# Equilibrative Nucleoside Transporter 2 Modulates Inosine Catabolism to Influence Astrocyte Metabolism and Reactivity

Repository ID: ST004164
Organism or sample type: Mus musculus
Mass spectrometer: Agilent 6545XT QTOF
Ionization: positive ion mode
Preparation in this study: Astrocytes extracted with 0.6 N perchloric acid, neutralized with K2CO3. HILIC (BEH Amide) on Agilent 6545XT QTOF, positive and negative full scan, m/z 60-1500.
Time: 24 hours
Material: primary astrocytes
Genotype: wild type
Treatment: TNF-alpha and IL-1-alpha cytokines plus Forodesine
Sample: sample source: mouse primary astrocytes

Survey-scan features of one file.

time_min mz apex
3.35 952.633 4.7e2
3.35 854.655 4.0e2
3.35 512.872 3.2e2
3.35 866.706 7.7e2
3.35 963.686 7.0e2
3.35 932.665 6.3e2
3.35 981.653 6.0e2
3.35 834.688 5.6e2
3.35 488.833 5.3e2
3.35 1000.622 5.3e2
3.35 884.676 5.2e2
3.35 784.703 5.0e2
3.35 883.676 4.7e2
3.35 1198.572 4.1e2
3.35 931.667 4.1e2
3.35 833.689 3.6e2
3.36 912.698 5.9e2
3.36 814.722 4.1e2
3.36 610.848 3.7e2
3.37 1058.664 1.5e3
3.37 1160.636 5.9e2
3.37 1079.633 2.7e2
3.38 1256.615 6.6e2
3.38 1010.675 4.0e2
3.39 728.796 9.9e2
3.39 913.696 4.1e2
3.39 1258.609 3.1e2
3.40 921.754 8.0e2
3.40 1108.652 2.9e2
3.40 1452.568 2.7e2
3.40 140.937 5.5e2
3.40 1254.617 5.2e2
3.40 1119.704 4.4e2
3.41 1159.639 4.4e2
3.41 1138.669 3.0e2
3.42 826.772 1.2e3
3.43 1118.704 1.4e3
3.43 531.847 1.3e3
3.43 434.867 3.8e2
3.44 1120.702 5.2e2
3.46 1116.705 1.3e3
3.46 1021.729 5.3e2
3.46 1215.681 4.5e2
3.46 1217.681 3.1e2
3.47 632.817 3.7e2
3.47 139.941 2.6e2
3.49 1117.705 6.6e2
3.51 1214.680 6.6e2
3.51 1314.655 3.4e2
3.52 1022.725 6.8e2
3.56 1216.680 8.9e2
3.63 1166.692 3.8e2
3.65 1167.691 3.5e2
3.66 1412.632 3.5e2
3.74 1004.753 6.7e2
3.74 1002.754 7.6e2
3.74 1102.728 3.8e2
3.74 1200.704 3.3e2
3.75 806.802 1.5e3
3.75 906.777 6.8e2
3.75 1100.729 3.9e2
3.77 904.778 1.2e3
3.77 710.823 7.9e2
3.78 790.828 1.4e3
3.78 596.874 1.2e3
3.78 888.803 9.0e2
3.78 416.894 8.4e2
3.78 986.780 8.1e2
3.79 220.941 1.2e3
3.79 302.944 1.5e3
3.79 160.901 1.0e3
3.80 1038.968 8.7e2
3.81 1120.970 6.8e2
3.83 974.006 4.9e2
3.84 1089.024 1.3e3
3.84 933.005 4.4e2
3.84 1253.028 3.4e2
3.84 1171.026 9.6e2
3.84 1187.000 7.6e2
3.84 1112.985 3.5e2
3.85 784.974 1.5e3
3.85 702.971 1.4e3
3.85 1022.995 1.3e3
3.85 1104.998 1.2e3
3.85 948.980 1.1e3
3.85 866.978 8.9e2
3.85 1046.955 4.5e2
3.85 1030.980 4.2e2
3.86 620.969 1.5e3
3.86 800.949 1.4e3
3.86 456.965 1.4e3
3.86 890.938 1.2e3
3.86 882.952 1.1e3
3.86 964.954 1.1e3
3.86 898.925 1.0e3
3.86 972.940 8.1e2
3.86 374.961 4.9e2
3.87 734.920 1.4e3
3.87 808.935 1.3e3
3.87 742.906 1.1e3
